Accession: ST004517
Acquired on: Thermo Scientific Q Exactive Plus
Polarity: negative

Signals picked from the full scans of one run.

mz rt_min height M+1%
199.0724 1.36 3.0e5 -
389.1201 1.36 3.0e5 -
408.2138 1.36 3.0e5 -
163.0401 1.36 2.4e5 -
399.0961 1.36 2.4e5 -
596.1334 1.36 2.1e5 -
248.0541 1.36 1.9e5 -
229.0352 1.36 1.6e5 -
325.9969 1.36 1.5e5 -
181.0636 1.36 1.5e5 -
119.0501 1.36 1.3e5 -
334.0047 1.36 1.3e5 -
345.1778 1.36 1.2e5 -
273.0551 1.36 1.2e5 -
589.2877 1.36 1.2e5 -
283.0781 1.36 1.2e5 -
360.1298 1.36 1.2e5 -
270.0985 1.36 1.1e5 -
273.0810 1.36 9.7e4 -
218.0128 1.36 8.7e4 -
258.0619 1.38 2.7e5 -
468.1557 1.38 2.0e5 -
285.0728 1.38 2.0e5 -
272.0887 1.38 1.9e5 -
223.0283 1.38 1.6e5 -
270.1096 1.38 1.3e5 -
308.0809 1.38 1.3e5 -
165.0226 1.38 1.0e5 -
342.1195 1.38 9.2e4 -
323.0983 1.39 4.0e5 12
304.1514 1.39 4.0e5 12
258.1460 1.39 1.1e5 -
405.1629 1.39 9.4e4 -
164.0717 1.40 9.2e5 12
495.1831 1.40 8.6e5 23
173.0819 1.40 2.2e5 -
254.0783 1.40 1.7e5 -
461.1889 1.42 2.6e5 -
407.1595 1.42 1.5e5 -
219.0774 1.42 1.0e5 -
298.1044 1.42 9.9e4 -
335.1460 1.43 8.1e5 14
230.1146 1.43 3.2e5 11
231.0148 1.43 1.8e5 -
117.0138 1.43 1.1e5 -
244.1302 1.44 2.3e5 15
187.1088 1.44 6.9e5 8
113.0244 1.45 2.4e5 -
355.1245 1.45 2.4e5 12
360.1411 1.45 2.3e5 -
457.1874 1.45 1.8e5 26
87.0450 1.45 1.8e5 -
553.1342 1.45 1.0e5 -
376.1357 1.46 9.0e4 -
99.0087 1.47 8.6e5 4
131.0349 1.47 4.8e5 -
187.0248 1.47 3.6e5 -
410.1304 1.47 2.8e5 22
400.1108 1.47 2.7e5 -
142.0509 1.47 2.7e5 -
302.0332 1.47 2.1e5 -
379.1720 1.47 1.9e5 19
204.0877 1.47 1.9e5 -
274.1409 1.47 1.7e5 -
585.2146 1.47 1.4e5 -
282.0843 1.48 9.3e5 10
355.0994 1.48 3.0e5 12
257.0280 1.48 2.1e5 -
258.1823 1.48 1.6e5 -
385.0999 1.48 1.5e5 21
288.9653 1.48 8.8e4 -
310.0412 1.49 1.6e5 -
345.0941 1.49 9.6e4 -
216.9442 1.49 9.3e4 -
273.0729 1.50 4.0e5 13
246.0619 1.50 2.9e5 12
227.0674 1.50 2.7e5 14
162.0196 1.50 2.5e5 -
340.0672 1.50 1.5e5 -
224.0564 1.50 1.1e5 -
189.0881 1.50 1.0e5 -
228.0514 1.50 9.8e4 -
96.9600 1.51 5.0e5 -
88.0403 1.51 3.1e5 -
317.0988 1.51 2.0e5 12
160.0403 1.51 1.1e5 -
150.0560 1.51 9.7e4 -
217.1193 1.52 4.2e5 9
177.0229 1.52 1.3e5 -
313.1405 1.52 1.9e5 11
185.0094 1.52 1.5e5 -
315.0834 1.52 9.4e4 -
302.1356 1.55 2.1e5 15
274.0932 1.55 1.6e5 11
434.1777 1.55 1.2e5 -
231.0986 1.56 4.6e5 10
313.1629 1.56 2.7e5 10
179.0020 1.57 2.7e5 -
188.0928 1.57 2.5e5 -
190.0180 1.59 3.6e5 -
210.0772 1.59 2.4e5 -
231.0510 1.59 1.9e5 -
536.2097 1.59 1.6e5 28
144.0302 1.59 1.4e5 -
220.0285 1.59 1.4e5 -
147.0663 1.60 9.6e5 7
262.1297 1.60 2.2e5 13
228.0991 1.60 1.9e5 -
253.1194 1.60 1.8e5 -
305.1176 1.60 1.7e5 21
215.1401 1.61 2.6e5 10
407.1671 1.61 2.4e5 18
256.0829 1.61 1.2e5 -
133.0506 1.61 1.2e5 -
491.1934 1.61 1.1e5 25
185.0027 1.61 9.6e4 -
259.1299 1.62 4.9e5 11
276.0176 1.62 4.2e5 10
361.1068 1.62 4.0e5 16
181.0368 1.62 3.9e5 -
281.0990 1.62 3.0e5 -
212.0565 1.62 2.9e5 11
225.0518 1.62 2.4e5 -
284.0255 1.62 2.3e5 -
216.0336 1.62 2.3e5 -
198.0744 1.62 1.6e5 -
369.1145 1.62 1.6e5 14
225.0881 1.62 1.5e5 -
205.0652 1.62 1.5e5 -
283.0782 1.62 1.3e5 -
406.1042 1.62 1.2e5 -
261.0075 1.62 1.1e5 -
314.0882 1.62 9.8e4 -
292.1402 1.63 4.1e5 14
172.0616 1.63 3.8e5 8
216.0877 1.63 3.7e5 11
205.0354 1.63 3.1e5 -
162.0489 1.63 1.9e5 -
153.0324 1.63 1.7e5 -
173.0455 1.63 1.3e5 -
207.0875 1.63 9.8e4 -
243.1350 1.63 9.0e4 -
209.0491 1.63 8.9e4 -
200.0565 1.65 6.6e5 8
157.0506 1.65 1.3e5 -
215.1039 1.65 1.2e5 -
303.1198 1.65 1.1e5 -
266.0895 1.65 4.8e5 10
230.0128 1.65 1.7e5 -
346.1619 1.65 1.6e5 -
345.1415 1.65 1.1e5 -
213.0518 1.66 8.9e4 -
355.1246 1.67 2.1e5 13
165.0417 1.68 1.7e5 -
275.1250 1.68 1.4e5 -
235.0725 1.68 1.4e5 -
201.0882 1.68 8.7e4 -
194.0493 1.72 8.0e5 -
273.1457 1.72 6.7e5 15
186.0773 1.72 2.3e5 -
144.0666 1.72 8.6e5 6
203.1039 1.73 1.1e5 -
182.0460 1.75 6.9e5 8
277.0864 1.75 1.4e5 14
183.0664 1.75 1.1e5 -
138.0197 1.75 5.7e5 6
374.1569 1.75 5.7e5 15
210.0885 1.75 3.0e5 10
94.0298 1.75 2.0e5 -
201.1246 1.75 1.6e5 14
316.1514 1.75 9.4e4 -
601.1623 1.76 1.3e5 27
188.0929 1.78 4.3e5 10
145.0507 1.80 4.2e5 6
159.0663 1.80 1.8e5 9
202.1086 1.80 1.1e5 -
233.0304 1.82 8.8e4 -
163.0613 1.85 6.1e5 6
265.1196 1.85 1.8e5 13
237.0883 1.88 3.7e5 11
258.0984 1.88 2.7e5 11
262.0393 1.90 1.9e5 11
88.9881 1.91 6.9e5 -
330.0693 1.91 9.2e4 -
103.0401 1.92 4.9e5 4
377.1136 1.92 1.9e5 15
160.0075 1.92 1.4e5 -
303.0835 1.93 1.6e5 12
187.0614 1.94 1.7e5 9
257.0782 1.94 1.6e5 13
320.0736 1.94 1.2e5 15
189.0770 1.99 3.9e5 -
169.0143 2.01 9.0e5 7
231.0988 2.05 1.5e5 11
257.1146 2.06 1.1e5 15
341.0991 2.08 2.5e5 15
147.0664 2.10 1.2e5 -
126.9972 2.11 1.8e5 -
237.0882 2.12 2.8e5 13
240.0879 2.13 1.0e5 12
